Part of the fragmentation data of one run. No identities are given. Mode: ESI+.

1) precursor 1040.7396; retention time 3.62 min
71.0366[3] 85.0565[5]
87.0000[11] 89.0154[60]
90.0213[4] 99.0753[5]
107.0306[4] 113.0923[6]
115.0367[3] 117.0529[20]
127.1121[3] 131.0343[9]
133.0502[100] 134.0526[7]
159.0688[5] 161.0865[12]
169.1661[14] 175.0677[14]
177.0830[73] 178.0867[7]
213.1964[14] 219.0995[3]
221.1145[13] 239.1244[3]
257.2276[23] 258.2307[5]
265.1462[7] 301.2572[17]
302.2620[3] 309.1801[4]
353.2025[4] 397.2348[4]
441.2632[4] 1023.7174[10]
1024.7183[5] 1040.7389[56]

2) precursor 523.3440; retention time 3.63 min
72.9802[5] 80.0093[4]
85.0564[7] 86.9984[5]
89.0156[70] 97.0578[4]
104.0661[5] 117.0526[13]
123.0413[8] 124.0439[8]
131.0350[7] 133.0499[100]
134.0549[5] 144.0441[5]
155.0704[5] 169.1653[5]
177.0831[51] 184.0468[16]
221.1160[12] 239.1285[4]
283.1584[9] 289.1436[12]
331.1588[4] 333.1750[30]
375.1900[9] 377.2034[11]
419.2212[5] 463.2465[5]
521.3713[4]

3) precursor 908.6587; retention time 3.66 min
85.0555[15] 86.9983[10]
89.0155[64] 99.0790[11]
106.0441[5] 107.0317[8]
117.0524[12] 131.0335[10]
133.0494[100] 134.0543[11]
147.0820[6] 159.0727[8]
169.1648[9] 175.0654[12]
175.1184[9] 177.0829[60]
183.0707[6] 184.0469[8]
185.0668[6] 187.0827[6]
193.0949[7] 213.1943[19]
219.1032[6] 221.1101[5]
223.1131[6] 249.1138[5]
257.2272[17] 279.1906[5]
293.1568[5] 301.2593[15]
302.2600[6] 486.2920[5]
891.6338[11] 892.6284[8]
908.6586[30]

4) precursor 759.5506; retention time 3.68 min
85.0564[16] 89.0158[75]
90.0185[5] 97.0583[6]
99.0747[16] 103.0343[5]
106.0470[13] 107.0300[10]
111.0769[6] 113.0944[8]
117.0516[12] 121.0611[6]
127.1108[8] 130.0549[7]
131.0347[12] 132.0668[8]
133.0503[100] 134.0568[9]
149.0603[6] 169.1648[21]
175.0751[6] 177.0839[44]
178.0814[6] 179.0940[5]
203.1125[5] 213.1974[7]
221.1139[6] 257.2263[15]
283.1581[6] 301.2602[21]
315.1457[5] 344.3026[62]
345.3046[6] 352.3061[7]
627.4666[5] 757.4970[8]

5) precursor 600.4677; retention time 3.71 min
69.0207[2] 71.0369[2]
73.0167[2] 85.0559[16]
86.9996[6] 89.0154[73]
90.0204[3] 91.0104[7]
97.0597[2] 99.0749[3]
107.0303[5] 111.0767[3]
113.0942[6] 117.0526[7]
127.1117[4] 131.0331[5]
133.0503[100] 134.0540[7]
147.0488[2] 151.0647[2]
161.0886[3] 169.1654[12]
175.0665[2] 177.0829[39]
178.0862[4] 213.1960[8]
221.1151[5] 233.1677[2]
257.2281[10] 265.1478[3]
301.2567[5] 371.2203[3]
415.2438[6] 583.4368[12]
584.4445[3] 600.4644[4]

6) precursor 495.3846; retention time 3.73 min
71.0368[12] 83.0392[6]
85.0558[26] 86.9995[6]
88.0312[17] 89.0156[100]
90.0191[5] 95.0418[4]
97.0588[6] 106.0461[4]
107.0286[7] 109.0611[5]
111.0778[4] 113.0922[5]
121.0626[4] 123.0428[29]
123.0798[4] 125.0574[4]
133.0504[90] 134.0536[7]
151.0650[4] 169.1671[9]
177.0834[38] 181.0935[6]
195.0975[4] 227.1777[65]
228.1841[6] 239.1279[4]
255.2113[56] 256.2145[12]
270.2254[32] 271.2318[4]
288.2353[10] 298.2573[33]
299.2627[4] 316.2645[11]

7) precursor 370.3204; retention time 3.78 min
88.0317[3] 106.0453[9]
107.0488[1] 308.2793[16]
309.2785[4] 352.3080[1]
368.4138[100]

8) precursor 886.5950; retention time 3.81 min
86.9992[23] 89.0158[54]
91.0102[18] 105.0290[13]
107.0071[12] 113.0197[9]
117.0310[12] 117.0517[6]
119.0475[8] 121.0260[8]
131.0352[23] 133.0294[8]
133.0503[89] 135.0465[9]
147.0458[8] 175.0688[11]
177.0615[8] 177.0830[43]
209.0709[7] 211.0877[18]
219.1497[36] 220.1525[7]
221.1144[8] 233.1708[14]
237.1046[23] 238.1085[6]
255.1157[27] 256.1208[7]
259.1859[6] 277.1983[21]
299.1473[8] 321.2049[7]
323.2208[21] 367.2515[51]
368.2545[13] 886.5950[100]

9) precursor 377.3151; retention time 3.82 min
71.0358[3] 85.0558[4]
86.9984[1] 89.0153[100]
90.0190[3] 95.0417[1]
107.0300[9] 109.0616[2]
121.0598[1] 123.0427[5]
133.0502[72] 134.0533[6]
135.0527[1] 147.0813[1]
151.0639[11] 151.1150[1]
177.0832[11] 178.0853[1]
195.0958[67] 196.0996[7]
227.1786[1] 253.0761[1]
255.2088[2]

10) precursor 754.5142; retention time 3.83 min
86.9997[14] 89.0157[29]
91.0104[24] 105.0293[15]
107.0084[12] 117.0311[9]
131.0341[11] 133.0292[11]
133.0503[66] 134.0537[4]
135.0459[10] 147.0471[6]
149.0636[6] 165.0598[4]
175.0674[11] 177.0832[28]
178.0877[4] 209.0716[9]
211.0872[20] 219.1507[35]
220.1548[6] 221.1147[7]
233.1675[11] 237.1060[19]
238.1085[3] 255.1185[22]
256.1234[4] 277.1987[12]
278.2012[4] 299.1479[9]
321.2101[4] 323.2228[12]
367.2524[27] 368.2549[8]
625.3599[6] 754.5153[100]

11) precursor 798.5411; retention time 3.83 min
86.9997[25] 89.0156[51]
91.0103[20] 92.0145[8]
105.0288[26] 107.0084[16]
113.0213[8] 117.0308[7]
121.0271[7] 131.0345[23]
133.0291[11] 133.0500[68]
135.0457[16] 147.0477[10]
149.0264[7] 175.0681[11]
177.0834[34] 209.0703[9]
211.0872[18] 219.1515[44]
220.1540[10] 221.1140[8]
233.1682[16] 237.1066[22]
239.1191[6] 255.1194[24]
259.1877[6] 277.1986[13]
278.2024[6] 299.1494[10]
321.2144[6] 323.2239[11]
367.2521[46] 368.2569[15]
403.1379[17] 798.5413[100]

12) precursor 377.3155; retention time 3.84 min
71.0375[11] 83.0407[3]
85.0178[4] 85.0556[26]
86.9994[9] 89.0158[100]
93.0298[4] 95.0424[12]
101.0176[3] 107.0286[7]
107.0455[3] 109.0615[22]
111.0822[4] 118.0550[3]
121.0625[6] 123.0428[31]
133.0509[74] 134.0543[6]
135.0818[4] 137.1014[7]
141.1272[3] 149.0988[4]
151.0654[18] 157.0498[4]
177.0832[8] 177.1344[3]
181.0924[6] 183.1786[3]
187.1231[3] 195.0957[37]
196.0981[6] 209.0739[4]
232.0534[19] 250.0670[10]
257.1339[7] 317.1978[3]

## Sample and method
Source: Pseudo-nitzschia multistriata
Acquired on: impact HD
Preparation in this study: Cells dried and extracted with methanol; supernatants extracted by C18 solid phase extraction and eluted with methanol. UPLC Kinetex C18 column, Bruker Maxis Impact Q-TOF, ESI positive mode.
Extract: methanol; C18 solid phase extraction
Material: culture supernatant (exometabolome)
Title: Pseudo-nitzschia multistriata
